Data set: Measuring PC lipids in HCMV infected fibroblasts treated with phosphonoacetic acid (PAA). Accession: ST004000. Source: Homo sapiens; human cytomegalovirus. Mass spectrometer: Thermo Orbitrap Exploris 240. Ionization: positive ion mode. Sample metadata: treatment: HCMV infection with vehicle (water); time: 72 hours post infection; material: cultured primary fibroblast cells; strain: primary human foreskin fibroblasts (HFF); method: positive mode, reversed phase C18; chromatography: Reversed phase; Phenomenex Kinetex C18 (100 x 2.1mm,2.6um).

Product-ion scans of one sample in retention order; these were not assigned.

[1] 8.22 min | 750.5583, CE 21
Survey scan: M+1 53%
mass/charge: 88.1120 607.3892 663.4547 750.5582
I(rel): 100 1 1 68

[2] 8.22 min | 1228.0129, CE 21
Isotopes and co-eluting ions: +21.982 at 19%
mass/charge: 203.0852 254.2189 281.2953 282.2786 299.3057 309.3262 310.3108 315.3659 327.3365 328.3435 499.3425 565.5663 566.5695 700.2128 810.5958 1023.1325 1063.9017 1228.0178
I(rel): 10 2 8 12 13 12 12 2 13 2 2 100 4 2 3 2 2 15

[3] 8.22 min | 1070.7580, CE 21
mass/charge: 333.6794 432.6580 504.7132 573.8997 607.3894 663.4539 673.9211 798.5391 1017.1655
I(rel): 33 30 40 29 54 100 31 69 30

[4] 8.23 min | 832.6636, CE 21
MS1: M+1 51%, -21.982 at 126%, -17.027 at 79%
mass/charge: 832.6631
I(rel): 100

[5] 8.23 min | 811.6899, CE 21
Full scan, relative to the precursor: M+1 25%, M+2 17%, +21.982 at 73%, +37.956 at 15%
mass/charge: 86.0965 146.9819 184.0733 252.2683 264.2685 265.2719 282.2793 283.2821 613.6105 615.6261 628.5361 630.6179 631.6211 649.6316 752.5246 792.6711 793.6741 794.6729
I(rel): 3 7 64 7 67 38 7 4 17 3 9 9 47 10 8 4 100 3

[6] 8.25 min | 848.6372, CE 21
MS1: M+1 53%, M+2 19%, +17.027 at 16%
mass/charge: 184.0734 186.1857 663.6178 707.5938 848.6371
I(rel): 4 1 1 1 100

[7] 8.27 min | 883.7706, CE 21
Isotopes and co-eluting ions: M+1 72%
mass/charge: 252.2688 264.2685 282.2787 321.0149 440.8181 600.6093 612.6058 614.6187 630.6178 631.6187 648.6287 735.2946 738.9844 792.6710 793.6738 797.5059 810.6812 811.6807
I(rel): 6 100 8 3 4 7 15 4 52 4 6 3 4 98 8 4 73 7

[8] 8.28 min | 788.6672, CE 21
mass/charge: 86.0964 184.0732 185.0770 203.0853
I(rel): 1 100 3 1

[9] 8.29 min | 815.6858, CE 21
mass/charge: 86.0965 124.9997 184.0732 185.0769 186.0775
I(rel): 2 1 100 17 3

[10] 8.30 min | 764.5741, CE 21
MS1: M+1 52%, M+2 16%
mass/charge: 102.1277 663.4528 764.5738
I(rel): 100 1 36

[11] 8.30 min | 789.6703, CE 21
mass/charge: 86.0964 184.0732 185.0769 186.0779 605.5491
I(rel): 2 100 14 2 2

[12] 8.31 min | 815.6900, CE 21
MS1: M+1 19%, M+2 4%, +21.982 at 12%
mass/charge: 86.0964 125.0000 184.0732 185.0769 186.0776 815.6935
I(rel): 2 1 100 18 5 32

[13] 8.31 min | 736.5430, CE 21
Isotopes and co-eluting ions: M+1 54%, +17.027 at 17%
mass/charge: 99.8663 113.0765 184.0732 185.0766 203.0854 264.2688 311.2230 332.8358 344.8848 443.3947 495.2644 534.1441 551.3279 607.3915 663.4531 736.5413
I(rel): 1 1 6 1 4 1 1 1 1 1 5 1 8 12 15 100

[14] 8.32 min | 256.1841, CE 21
mass/charge: 88.0756 125.1072 194.0093 256.1841
I(rel): 1 1 5 100

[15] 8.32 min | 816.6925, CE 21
mass/charge: 86.0964 154.1590 184.0733 185.0769 186.0777 187.0811 631.5645 816.6969
I(rel): 2 2 100 29 15 1 5 35

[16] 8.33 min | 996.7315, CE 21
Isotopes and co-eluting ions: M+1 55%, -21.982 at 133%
mass/charge: 996.7313
I(rel): 100

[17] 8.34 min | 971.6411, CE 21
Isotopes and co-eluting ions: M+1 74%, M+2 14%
mass/charge: 146.9817 630.6221 652.5998 653.6044 776.5923 777.6005 835.6660 836.6737 971.6417
I(rel): 4 1 50 5 73 6 100 11 83

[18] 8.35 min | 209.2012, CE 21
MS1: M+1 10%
mass/charge: 149.0232 167.0339 209.2011
I(rel): 5 1 100

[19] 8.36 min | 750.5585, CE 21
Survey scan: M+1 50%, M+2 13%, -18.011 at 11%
mass/charge: 88.1120 184.0733 185.0771 551.3273 607.3914 626.5842 663.4543 750.5580
I(rel): 100 7 2 1 2 2 2 60

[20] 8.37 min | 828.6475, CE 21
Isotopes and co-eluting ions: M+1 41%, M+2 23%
mass/charge: 102.1277 164.0085 184.0733 185.0770 643.5668 687.5674 769.4969 785.5459 819.5710 828.6568
I(rel): 1 3 100 2 3 3 1 8 1 77

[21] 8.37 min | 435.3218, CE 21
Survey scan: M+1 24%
mass/charge: 70.9476 118.0928 348.2858 348.9233 435.3243
I(rel): 37 36 35 33 100

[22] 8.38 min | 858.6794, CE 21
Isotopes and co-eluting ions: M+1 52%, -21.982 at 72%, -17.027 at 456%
mass/charge: 92.0902 107.1195 121.1445 143.1403 202.0898 207.9987 273.9414 299.7532 377.8554 590.8227 673.6119 771.4903 835.6636 858.6799
I(rel): 1 1 1 1 1 1 1 1 1 1 2 1 1 100

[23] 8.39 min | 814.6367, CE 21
mass/charge: 86.0964 184.0732 185.0770
I(rel): 2 100 10

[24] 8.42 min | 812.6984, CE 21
mass/charge: 86.0964 184.0732 207.9981 632.6335 650.6443 671.5977 812.6908
I(rel): 2 100 2 6 4 2 2

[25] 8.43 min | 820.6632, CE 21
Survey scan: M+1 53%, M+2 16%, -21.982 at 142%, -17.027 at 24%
mass/charge: 184.0732 635.5926 761.5438 820.6645
I(rel): 4 1 3 100

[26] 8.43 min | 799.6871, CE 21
mass/charge: 86.0964 184.0732 185.0769 250.2525 251.2560 252.2685 264.2686 265.2716 601.6113 618.6177 619.6198 637.6315 658.5818 659.5966 781.6741
I(rel): 3 100 10 4 2 1 8 5 3 1 9 2 3 30 18

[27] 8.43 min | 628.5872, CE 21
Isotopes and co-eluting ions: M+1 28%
mass/charge: 74.0964 102.1281 202.0899 249.9635 510.1923 628.5908
I(rel): 15 14 15 12 11 100

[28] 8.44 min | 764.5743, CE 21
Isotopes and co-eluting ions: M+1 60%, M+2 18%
mass/charge: 102.1276 607.3914 663.4524 764.5737
I(rel): 100 1 2 36

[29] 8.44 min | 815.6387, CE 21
mass/charge: 86.0964 184.0733 185.0769 186.0778
I(rel): 2 100 20 5

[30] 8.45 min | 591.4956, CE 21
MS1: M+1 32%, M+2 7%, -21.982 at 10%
mass/charge: 102.1276 591.4953
I(rel): 1 100

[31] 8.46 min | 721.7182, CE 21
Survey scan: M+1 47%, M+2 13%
mass/charge: 102.1277 104.8532 184.0731 185.0767 209.8641 214.0590 236.2377 264.2692 483.5923 495.2644 551.3283 602.5868 606.5529 607.3911 620.5967 663.4520
I(rel): 47 6 100 21 6 6 8 13 7 27 67 45 23 88 24 80

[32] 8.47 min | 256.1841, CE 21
mass/charge: 125.1073 194.0092 256.1840
I(rel): 1 6 100

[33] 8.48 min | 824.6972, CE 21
mass/charge: 104.1070 146.9820 184.0733 185.0774 250.2534 252.2690 264.2686 278.2845 397.3687 626.6233 641.6018 644.6338 662.6467 683.5953 684.5954 765.5989 806.6868 807.6896
I(rel): 1 1 100 1 1 1 15 2 1 3 2 8 2 11 1 2 16 1

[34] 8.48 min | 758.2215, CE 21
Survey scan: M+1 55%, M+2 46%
mass/charge: 149.0450 167.0553 184.0734 221.0845 225.0431 239.0951 281.0512 285.0103 295.1035 299.0619 341.0181 344.9756 355.0702 359.0285 415.0368 429.0890 503.1075 758.2219
I(rel): 9 3 17 7 6 5 15 2 2 29 9 2 13 14 14 13 10 100

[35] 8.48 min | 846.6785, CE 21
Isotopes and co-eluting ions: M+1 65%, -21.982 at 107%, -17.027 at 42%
mass/charge: 146.9819 164.0083 184.0733 219.1653 661.6123 662.6188 682.4041 705.5829 787.5593 803.5610 846.6846
I(rel): 1 1 5 1 21 2 1 2 3 1 100

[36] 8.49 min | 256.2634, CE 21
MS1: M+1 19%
mass/charge: 194.0092 256.2632
I(rel): 4 100

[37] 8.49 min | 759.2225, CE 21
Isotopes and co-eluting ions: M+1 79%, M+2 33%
mass/charge: 149.0448 184.0733 221.0844 281.0509 282.0515 299.0617 300.0623 355.0702 356.0702 359.0284 360.0289 415.0362 416.0374 429.0887 430.0891 503.1071 504.1076 759.2223
I(rel): 8 26 5 9 4 20 11 8 6 8 7 7 7 5 7 5 8 100

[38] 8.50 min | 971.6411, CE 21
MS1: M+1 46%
mass/charge: 114.1355 146.9820 225.0703 514.2570 554.3826 630.6221 652.5998 653.6064 776.5195 776.5927 777.5991 835.6665 836.6722 857.5076 971.6428
I(rel): 1 3 1 1 1 1 46 5 1 67 8 100 9 1 76

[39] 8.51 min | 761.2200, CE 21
mass/charge: 86.0964 184.0732 185.0768 299.0619 300.0625 301.0593 417.0357 761.2203
I(rel): 2 100 4 2 2 2 1 19

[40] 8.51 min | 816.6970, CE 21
mass/charge: 86.0965 184.0732 185.0770 186.0776 631.5658
I(rel): 2 100 6 2 2

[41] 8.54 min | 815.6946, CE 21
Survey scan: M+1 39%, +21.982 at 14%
mass/charge: 86.0965 184.0732 185.0769 186.0775 815.7028
I(rel): 2 100 9 3 51

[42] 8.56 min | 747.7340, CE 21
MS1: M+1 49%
mass/charge: 78.9038 86.0967 102.1276 184.0733 185.0767 250.2527 262.2528 264.2682 280.2634 372.9489 406.3963 606.5535 610.5923 628.6028 646.6124 649.5174
I(rel): 1 1 35 100 9 1 19 3 2 1 1 5 4 31 17 1

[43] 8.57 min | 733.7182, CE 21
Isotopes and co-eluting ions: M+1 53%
mass/charge: 88.1120 155.1588 184.0733 185.0771 220.7713 258.0698 262.2529 264.2691 272.8809 428.1481 523.5540 588.2985 593.5866 610.5900 627.2573 628.6023 646.6135 733.7173
I(rel): 96 2 100 10 2 2 15 2 2 2 2 2 6 3 2 21 8 7

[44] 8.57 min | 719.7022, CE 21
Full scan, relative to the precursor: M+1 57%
mass/charge: 135.8424 184.0733 200.8901 262.2526 270.8704 280.2628 308.1139 314.7704 346.8311 374.2285 415.2568 578.5228 604.5392 605.5474 628.6022 646.6111 651.5689
I(rel): 7 100 5 30 6 6 8 7 6 6 7 10 16 11 58 24 6

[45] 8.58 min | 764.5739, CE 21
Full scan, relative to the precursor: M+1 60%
mass/charge: 102.1276 551.3262 607.3884 663.4521 764.5736
I(rel): 100 1 2 2 39

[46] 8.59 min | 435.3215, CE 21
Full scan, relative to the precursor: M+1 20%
mass/charge: 76.9573 95.0874 96.8592 101.8775 203.0855 213.8706 233.7847 311.0651 366.8448 435.3257
I(rel): 20 19 22 20 100 22 20 23 24 84

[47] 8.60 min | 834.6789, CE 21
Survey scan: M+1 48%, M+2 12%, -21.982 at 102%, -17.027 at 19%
mass/charge: 834.6786
I(rel): 100

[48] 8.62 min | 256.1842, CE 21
mass/charge: 88.0758 125.1072 194.0094 256.1841
I(rel): 1 1 6 100

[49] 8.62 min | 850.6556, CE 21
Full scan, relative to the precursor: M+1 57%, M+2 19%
mass/charge: 170.1539 184.0733 667.6212 709.6134 791.6161 850.6534
I(rel): 1 7 1 1 1 100

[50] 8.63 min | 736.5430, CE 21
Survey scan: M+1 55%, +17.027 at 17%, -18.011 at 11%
mass/charge: 102.1276 119.9401 184.0733 185.0765 239.2210 404.1921 495.2649 551.3269 607.3910 663.4532 689.0588 736.5414
I(rel): 2 1 4 2 1 1 4 11 11 13 1 100

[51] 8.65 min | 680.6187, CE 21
mass/charge: 88.1120 102.1276 309.3257 310.3107 327.3370 593.5972 663.4507 680.6185
I(rel): 100 1 2 2 4 14 1 8

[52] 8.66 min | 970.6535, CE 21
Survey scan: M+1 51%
mass/charge: 165.0005 652.6003 834.6789 835.6797 856.6475 970.6483
I(rel): 1 1 100 10 1 10

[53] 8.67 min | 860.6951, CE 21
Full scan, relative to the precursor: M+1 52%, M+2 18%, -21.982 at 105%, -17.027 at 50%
mass/charge: 860.6937
I(rel): 100

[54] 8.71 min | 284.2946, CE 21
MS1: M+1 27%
mass/charge: 284.0555 284.2945
I(rel): 1 100

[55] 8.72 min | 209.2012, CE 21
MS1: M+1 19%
mass/charge: 149.0233 167.0338 209.2011
I(rel): 5 1 100

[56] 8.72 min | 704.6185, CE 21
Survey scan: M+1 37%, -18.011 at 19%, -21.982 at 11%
mass/charge: 184.0733 310.2486 339.7225 353.7261
I(rel): 100 9 10 9

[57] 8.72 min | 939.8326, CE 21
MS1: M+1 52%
mass/charge: 102.1277 169.2087 172.0104 184.0737 185.9289 235.7328 244.0173 264.2683 289.9056 429.8286 438.6779 553.7245 640.6389 658.6476 803.5687 820.7006 838.7120 853.5638
I(rel): 32 18 15 16 16 16 17 99 15 16 18 15 19 44 20 100 65 33

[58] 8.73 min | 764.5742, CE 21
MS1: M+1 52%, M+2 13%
mass/charge: 102.1277 607.3915 663.4537 764.5740
I(rel): 100 1 1 39

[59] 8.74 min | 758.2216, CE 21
mass/charge: 149.0449 184.0734 221.0845 225.0427 239.0954 281.0504 299.0618 339.2893 341.0180 355.0695 359.0284 364.2609 367.3210 395.3522 415.0372 429.0884 503.1069 758.2219
I(rel): 10 92 7 5 10 12 34 4 7 15 14 4 13 8 13 11 12 100

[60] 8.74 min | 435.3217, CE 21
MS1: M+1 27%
mass/charge: 66.1916 80.5533 89.1581 96.5536 135.0521 153.2759 155.3400 235.8195 435.3253
I(rel): 18 19 22 20 20 20 26 23 100

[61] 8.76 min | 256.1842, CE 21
mass/charge: 88.0758 125.1074 194.0092 256.1841
I(rel): 1 1 6 100

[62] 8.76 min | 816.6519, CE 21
mass/charge: 86.0964 124.9997 184.0732 185.0768
I(rel): 1 1 100 10

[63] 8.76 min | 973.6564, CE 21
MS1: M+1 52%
mass/charge: 112.1368 146.9820 491.1885 654.6149 655.6209 778.6077 779.6121 837.6817 838.6875 973.6566
I(rel): 1 3 1 44 4 71 8 100 10 84

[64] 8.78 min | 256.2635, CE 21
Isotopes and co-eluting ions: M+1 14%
mass/charge: 194.0092 256.2633
I(rel): 4 100

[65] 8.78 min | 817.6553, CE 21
mass/charge: 86.0964 184.0732 185.0769 186.0777
I(rel): 2 100 21 6

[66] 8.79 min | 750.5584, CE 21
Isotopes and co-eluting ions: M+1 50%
mass/charge: 88.1120 551.3277 607.3925 663.4534 750.5585
I(rel): 100 1 2 2 57

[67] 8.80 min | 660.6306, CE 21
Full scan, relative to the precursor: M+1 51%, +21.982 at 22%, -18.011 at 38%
mass/charge: 106.8703 122.0972 128.1715 137.1035 182.1576 250.2524 262.2528 264.2685 280.2627 282.2766 283.2625 391.3044 501.0332 624.6047 642.6165 643.0001 643.5830
I(rel): 6 6 6 6 6 12 62 17 9 6 23 10 6 12 100 7 32

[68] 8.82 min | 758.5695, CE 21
mass/charge: 149.0447 167.0553 184.0732 221.0841 225.0431 239.0950 281.0506 299.0615 300.0619 341.0184 355.0695 359.0284 367.3205 395.3502 415.0356 429.0893 503.1064 758.5696
I(rel): 14 4 100 11 6 5 13 41 5 10 18 20 6 3 15 10 12 68

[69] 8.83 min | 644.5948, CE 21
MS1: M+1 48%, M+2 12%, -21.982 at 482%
mass/charge: 644.5942
I(rel): 100

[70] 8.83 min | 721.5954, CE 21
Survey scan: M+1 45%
mass/charge: 184.0734 264.2680 495.2645 551.3271 606.5529 607.3913 663.4526 721.5947
I(rel): 2 1 1 1 1 2 2 100

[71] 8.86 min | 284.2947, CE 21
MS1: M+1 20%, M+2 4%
mass/charge: 284.0556 284.2946
I(rel): 1 100

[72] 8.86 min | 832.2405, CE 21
mass/charge: 149.0448 167.0554 184.0730 221.0843 225.0430 239.0949 281.0510 285.0092 299.0616 341.0179 355.0699 359.0286 400.9847 415.0369 418.9942 429.0883 503.1076 832.2401
I(rel): 7 2 3 10 4 9 11 5 16 4 55 8 2 9 2 8 3 100

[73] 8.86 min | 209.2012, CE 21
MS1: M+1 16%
mass/charge: 149.0232 167.0336 209.2009
I(rel): 5 1 100

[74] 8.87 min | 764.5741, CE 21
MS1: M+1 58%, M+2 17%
mass/charge: 102.1276 116.1070 607.3881 663.4581 764.5739
I(rel): 100 1 1 1 41
